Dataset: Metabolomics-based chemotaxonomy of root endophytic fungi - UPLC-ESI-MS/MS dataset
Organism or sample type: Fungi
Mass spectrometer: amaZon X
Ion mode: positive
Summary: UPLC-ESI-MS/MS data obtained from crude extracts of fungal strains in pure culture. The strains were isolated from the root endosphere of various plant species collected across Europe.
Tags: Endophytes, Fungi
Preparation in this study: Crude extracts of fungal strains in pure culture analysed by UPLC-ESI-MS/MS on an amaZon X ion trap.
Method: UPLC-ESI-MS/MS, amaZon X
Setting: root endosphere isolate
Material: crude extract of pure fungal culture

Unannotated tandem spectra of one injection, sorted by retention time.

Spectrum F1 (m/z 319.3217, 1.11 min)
217.034/105
231.063/316
248.994/94
257.107/90
265.061/93
267.028/141
283.099/841
284.123/161
301.103/999
302.069/160

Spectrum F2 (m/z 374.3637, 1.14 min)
170.095/62
175.083/129
176.114/66
184.137/72
200.006/64
205.086/48
276.099/42
346.147/301
356.159/999
357.190/205

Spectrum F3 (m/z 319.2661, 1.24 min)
230.962/240
232.033/88
248.975/135
257.133/83
267.020/186
283.052/867
284.086/156
299.138/78
301.060/999
302.097/176

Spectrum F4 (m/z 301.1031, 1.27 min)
168.994/43
215.003/57
216.991/154
241.071/53
255.084/121
265.079/104
266.127/40
283.083/999
284.125/77

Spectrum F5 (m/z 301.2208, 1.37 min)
187.028/49
215.087/48
217.106/71
238.022/56
243.139/57
255.071/70
265.081/135
266.991/71
283.108/999
284.012/148

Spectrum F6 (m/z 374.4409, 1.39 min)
175.147/115
177.173/69
184.110/99
200.019/58
205.153/69
286.093/60
346.178/459
347.246/121
356.182/999
357.231/295

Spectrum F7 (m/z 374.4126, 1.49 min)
144.091/116
170.049/160
175.134/275
177.191/119
200.000/85
205.204/59
346.091/454
347.216/90
356.159/999
357.194/358

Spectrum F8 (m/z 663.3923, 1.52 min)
336.129/149
495.175/253
496.281/144
549.336/131
551.305/999
552.276/344
582.616/66
607.295/817
608.300/275
617.571/77

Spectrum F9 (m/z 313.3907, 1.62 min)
122.990/168
153.147/155
187.133/367
258.147/252
264.022/336
294.178/218
295.045/158
295.947/167
296.304/999
297.190/249

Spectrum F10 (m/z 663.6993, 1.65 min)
465.960/123
495.207/183
495.370/107
496.083/138
497.239/247
549.203/175
551.235/999
552.256/254
607.316/964
608.372/148

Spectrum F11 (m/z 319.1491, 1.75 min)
203.022/60
231.003/247
249.026/117
265.051/86
267.013/166
283.076/999
284.079/108
299.162/118
301.084/969
302.105/176

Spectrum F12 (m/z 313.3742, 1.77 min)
123.110/767
215.241/545
219.224/653
229.084/930
257.266/602
294.212/734
295.099/999
295.836/756
296.214/765
297.193/701

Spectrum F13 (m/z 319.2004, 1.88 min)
202.995/66
217.008/72
230.995/395
249.041/78
257.064/103
267.009/164
283.072/917
284.076/173
301.108/999
302.047/126

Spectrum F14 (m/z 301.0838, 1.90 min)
217.117/183
229.076/84
231.024/60
239.208/69
243.209/68
255.065/134
265.067/108
280.996/77
283.100/999
284.024/71

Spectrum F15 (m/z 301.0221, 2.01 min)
123.016/91
186.964/150
217.043/145
229.111/114
231.082/65
250.022/50
254.964/70
265.053/151
282.143/55
283.110/999

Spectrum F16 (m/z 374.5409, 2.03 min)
105.084/72
175.123/223
184.116/88
200.056/67
243.078/69
296.209/72
333.241/68
346.243/334
356.131/999
357.278/213

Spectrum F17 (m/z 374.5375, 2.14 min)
139.995/194
175.118/226
177.132/117
251.025/150
267.928/125
297.116/154
346.150/566
347.195/135
356.138/999
357.157/451

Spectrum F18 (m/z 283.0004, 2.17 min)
111.115/106
133.022/129
163.020/124
169.959/169
184.084/231
247.283/390
247.804/243
248.202/141
263.209/125
265.173/999

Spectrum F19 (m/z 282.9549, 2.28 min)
137.147/249
142.985/248
148.898/237
152.053/214
177.079/389
205.178/178
247.267/176
264.201/676
265.167/999
279.900/341

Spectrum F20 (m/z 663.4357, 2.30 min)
336.064/167
495.331/405
496.189/183
549.282/190
551.248/928
551.504/137
552.296/643
607.287/999
607.506/188
608.290/477

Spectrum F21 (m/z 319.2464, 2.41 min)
217.089/84
231.020/303
249.058/84
257.230/116
265.120/89
266.983/237
283.093/999
284.093/161
301.086/973
302.076/194

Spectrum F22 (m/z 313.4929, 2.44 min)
131.115/290
147.053/324
172.178/283
217.053/262
254.944/366
257.192/505
277.115/278
294.938/238
296.238/999
297.236/628

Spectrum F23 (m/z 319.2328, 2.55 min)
230.962/233
231.098/90
257.012/90
264.982/108
266.995/226
283.109/642
284.038/169
300.100/91
301.110/999
302.079/210

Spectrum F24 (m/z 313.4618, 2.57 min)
122.839/270
133.053/510
137.053/173
177.022/237
253.960/189
265.053/196
267.205/491
269.178/254
277.240/153
296.301/999

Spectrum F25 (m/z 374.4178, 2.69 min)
156.117/199
175.163/292
177.178/234
277.025/227
342.274/190
346.221/323
355.169/195
355.936/233
356.160/999
357.120/586

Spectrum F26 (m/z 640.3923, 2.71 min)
196.121/999
384.461/210
527.270/215
575.916/191
577.016/265
605.038/352
607.710/209
617.335/204
621.212/520
630.866/632

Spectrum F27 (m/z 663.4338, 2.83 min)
336.161/169
468.147/193
495.281/304
496.187/311
496.340/209
549.277/251
551.225/999
607.025/285
607.313/985
608.234/476

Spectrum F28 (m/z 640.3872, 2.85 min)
196.100/999
214.014/391
402.091/441
414.084/349
501.178/389
523.243/366
527.212/463
603.305/450
620.894/355
621.972/335

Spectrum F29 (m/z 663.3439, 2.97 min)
336.113/282
449.167/258
495.216/213
496.229/187
549.215/152
551.246/999
552.261/155
607.276/831
608.391/233
638.566/138

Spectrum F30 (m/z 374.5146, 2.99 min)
165.084/110
177.109/242
206.959/125
251.169/143
300.028/115
346.147/330
356.125/999
357.251/435
358.130/265
371.121/125

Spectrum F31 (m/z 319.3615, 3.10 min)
205.028/166
217.091/107
231.024/569
265.031/88
266.996/119
268.033/75
283.090/999
284.022/167
301.089/812
302.052/173

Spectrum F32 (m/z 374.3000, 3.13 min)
175.118/114
200.072/69
205.057/67
251.237/89
342.115/68
346.169/313
347.235/70
356.233/999
357.180/662
358.212/257

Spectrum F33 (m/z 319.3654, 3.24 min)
187.115/51
217.029/86
230.991/415
255.179/68
257.116/51
267.113/71
283.061/649
284.131/303
301.058/999
302.052/182

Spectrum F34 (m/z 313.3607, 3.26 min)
152.051/312
250.991/317
257.065/867
269.245/571
277.214/353
279.078/460
294.110/536
295.208/420
296.186/999
296.679/369

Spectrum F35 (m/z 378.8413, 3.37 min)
147.129/564
154.990/566
157.034/839
159.125/999
198.116/558
253.163/637
309.217/446
313.272/632
359.178/496
361.993/823

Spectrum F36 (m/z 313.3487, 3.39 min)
128.991/391
192.209/149
225.191/301
228.210/128
237.040/349
239.054/158
242.872/128
285.209/195
296.300/999
298.678/152

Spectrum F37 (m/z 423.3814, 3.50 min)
239.084/510
299.928/817
301.176/497
336.153/997
350.866/575
352.709/595
400.992/652
404.136/999
407.013/712
408.668/573

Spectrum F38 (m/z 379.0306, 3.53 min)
157.089/999
171.133/695
183.041/423
225.115/514
251.197/603
253.080/469
293.147/586
334.107/459
337.033/579
362.897/396

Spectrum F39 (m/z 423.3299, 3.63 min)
146.928/555
253.179/355
315.241/345
349.959/412
353.775/364
366.088/394
379.159/999
389.272/741
392.084/413
404.893/487

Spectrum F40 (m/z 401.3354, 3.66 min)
133.059/999
145.113/385
195.078/330
215.092/257
239.011/294
251.131/604
295.093/398
313.076/492
383.224/465
385.125/255

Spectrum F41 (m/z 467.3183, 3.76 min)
277.053/410
283.139/417
289.054/498
342.949/462
375.147/418
400.665/667
423.172/999
432.166/469
450.015/559
451.074/505

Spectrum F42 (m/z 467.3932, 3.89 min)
259.053/203
335.075/791
379.091/439
405.024/317
423.220/999
424.184/426
430.109/235
448.102/371
448.292/435
449.234/241

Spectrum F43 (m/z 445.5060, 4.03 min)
133.065/695
145.041/608
177.087/499
189.147/366
233.989/520
251.132/599
295.104/452
401.262/999
427.159/585
429.085/472

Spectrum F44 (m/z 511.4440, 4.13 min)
317.142/169
331.147/135
379.174/228
381.991/213
448.995/133
450.226/203
467.213/999
492.054/133
493.173/253
496.272/177

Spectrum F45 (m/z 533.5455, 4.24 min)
177.078/887
215.045/322
239.103/285
251.105/355
295.117/519
339.153/570
383.167/257
445.227/999
446.298/342
489.237/696

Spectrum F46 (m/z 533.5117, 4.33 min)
177.053/999
189.025/312
215.000/291
221.023/323
239.137/440
283.213/392
339.038/322
383.158/373
445.218/926
489.190/794

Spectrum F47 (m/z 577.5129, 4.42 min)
177.067/790
189.017/445
215.079/619
239.144/574
283.108/415
327.168/278
339.131/445
427.210/390
489.239/740
533.256/999

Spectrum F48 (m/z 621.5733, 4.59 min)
215.043/698
221.097/763
239.097/472
309.227/447
339.232/547
383.196/521
471.218/677
533.221/924
577.209/999
601.983/684

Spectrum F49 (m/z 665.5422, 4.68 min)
231.037/344
239.091/343
327.173/369
353.105/332
427.206/355
515.215/317
552.268/355
577.225/759
608.222/475
621.251/999

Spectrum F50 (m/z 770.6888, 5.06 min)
709.291/43
753.011/132
753.349/999
754.380/221

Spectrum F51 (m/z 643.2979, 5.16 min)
186.084/665
357.962/584
471.022/544
480.147/528
512.303/530
546.043/842
599.230/999
601.209/611
610.991/529
612.085/561

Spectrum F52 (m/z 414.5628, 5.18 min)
157.137/248
159.048/168
343.245/519
344.320/148
355.232/154
396.265/999
397.335/763
398.295/656
399.252/304
412.281/147

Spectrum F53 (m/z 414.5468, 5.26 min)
145.101/181
320.930/315
324.991/169
329.113/195
344.225/161
371.120/433
396.347/999
397.326/290
398.289/515
399.302/362

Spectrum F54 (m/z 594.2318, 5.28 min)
432.318/227
433.323/47
577.258/999
578.218/178

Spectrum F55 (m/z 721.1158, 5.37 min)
380.245/116
412.323/507
413.290/158
414.291/335
574.314/858
575.324/294
576.310/999
577.284/327
704.386/233
705.344/129

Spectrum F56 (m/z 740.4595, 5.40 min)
432.326/514
592.270/82
594.308/999
595.353/343
596.329/120
693.113/69
694.006/99
720.365/492
721.165/97
738.388/167

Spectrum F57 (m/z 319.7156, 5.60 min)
261.070/144
263.033/42
272.024/74
273.054/94
301.006/999
302.014/151
304.006/92

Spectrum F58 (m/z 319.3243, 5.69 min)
262.980/51
271.999/80
273.020/77
283.098/68
301.031/999
302.037/202
304.007/145

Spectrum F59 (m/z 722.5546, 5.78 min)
380.310/62
398.334/485
399.330/124
560.343/999
561.292/323
562.392/61
574.327/53
704.341/165
705.447/55
720.381/205

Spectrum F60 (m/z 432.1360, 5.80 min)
145.095/125
157.069/132
225.220/172
394.313/318
395.287/142
412.258/999
413.270/365
414.207/156
415.198/154
430.265/256
